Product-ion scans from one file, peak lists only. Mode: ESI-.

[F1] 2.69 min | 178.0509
[134.061,1000]
[178.051,884]

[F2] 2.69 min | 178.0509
[134.061,1000]
[178.051,915]

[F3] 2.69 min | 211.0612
[211.061,1000]

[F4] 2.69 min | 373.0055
[373.006,1000]

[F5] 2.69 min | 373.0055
[202.079,60]
[248.015,112]
[251.002,77]
[327.000,129]
[354.995,198]
[373.006,1000]

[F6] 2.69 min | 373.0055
[327.000,141]
[328.997,283]
[354.995,175]
[373.006,1000]

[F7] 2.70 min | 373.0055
[248.015,101]
[251.002,81]
[327.001,131]
[354.995,185]
[373.006,1000]

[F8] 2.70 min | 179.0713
[175.061,71]
[179.071,1000]

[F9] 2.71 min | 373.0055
[202.079,61]
[251.002,95]
[327.001,103]
[328.998,46]
[354.995,149]
[373.006,1000]

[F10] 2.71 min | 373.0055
[202.079,46]
[248.015,116]
[251.002,74]
[327.000,120]
[354.995,184]
[373.006,1000]

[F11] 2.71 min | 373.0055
[328.998,294]
[373.006,1000]

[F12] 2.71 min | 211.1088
[211.109,1000]

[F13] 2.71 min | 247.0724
[247.072,1000]

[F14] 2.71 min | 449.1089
[449.109,1000]

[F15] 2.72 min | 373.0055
[202.079,46]
[251.002,121]
[327.001,117]
[354.995,182]
[373.006,1000]

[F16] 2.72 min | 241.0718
[241.072,1000]

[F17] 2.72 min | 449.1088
[177.019,621]
[449.109,1000]

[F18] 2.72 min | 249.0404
[249.040,1000]

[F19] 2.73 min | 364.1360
[61.988,705]
[301.140,1000]

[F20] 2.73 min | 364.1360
[61.988,742]
[88.040,218]
[301.140,1000]

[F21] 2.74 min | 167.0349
[167.035,1000]

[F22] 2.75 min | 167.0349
[123.045,925]
[167.035,1000]

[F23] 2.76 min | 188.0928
[188.093,1000]

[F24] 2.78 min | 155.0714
[155.071,1000]

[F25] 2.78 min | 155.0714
[111.045,81]
[155.072,1000]

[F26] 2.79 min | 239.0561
[239.056,1000]

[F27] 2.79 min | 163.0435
[46.996,324]
[163.042,1000]

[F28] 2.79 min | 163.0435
[46.996,121]
[121.030,52]
[163.041,1000]

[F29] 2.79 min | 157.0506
[157.051,1000]

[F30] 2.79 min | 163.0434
[46.996,160]
[163.041,1000]

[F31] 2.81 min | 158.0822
[114.064,279]
[158.082,1000]

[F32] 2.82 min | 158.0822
[114.064,747]
[158.082,1000]

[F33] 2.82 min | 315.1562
[315.156,1000]

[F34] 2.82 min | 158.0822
[114.064,430]
[158.082,1000]

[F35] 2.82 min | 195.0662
[151.077,702]
[195.066,1000]

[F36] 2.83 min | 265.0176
[265.018,1000]

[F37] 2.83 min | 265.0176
[202.079,42]
[265.018,1000]

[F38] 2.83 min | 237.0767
[237.077,1000]

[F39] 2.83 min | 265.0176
[197.046,36]
[265.018,1000]

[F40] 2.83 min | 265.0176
[202.079,52]
[265.018,1000]

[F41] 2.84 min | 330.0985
[330.098,1000]

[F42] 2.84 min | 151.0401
[149.046,43]
[151.040,1000]

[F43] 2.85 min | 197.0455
[193.050,24]
[197.046,1000]

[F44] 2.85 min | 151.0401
[107.050,1000]
[151.040,306]

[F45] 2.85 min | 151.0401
[107.050,1000]
[151.040,365]

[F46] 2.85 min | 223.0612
[163.040,387]
[223.061,1000]

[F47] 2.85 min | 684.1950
[682.200,65]
[684.195,1000]

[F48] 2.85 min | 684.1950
[241.999,72]
[257.994,80]
[354.052,283]
[526.137,107]
[638.189,1000]
[639.192,83]

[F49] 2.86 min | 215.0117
[215.012,1000]

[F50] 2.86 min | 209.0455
[209.045,1000]

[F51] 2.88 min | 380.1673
[61.989,1000]
[202.079,98]
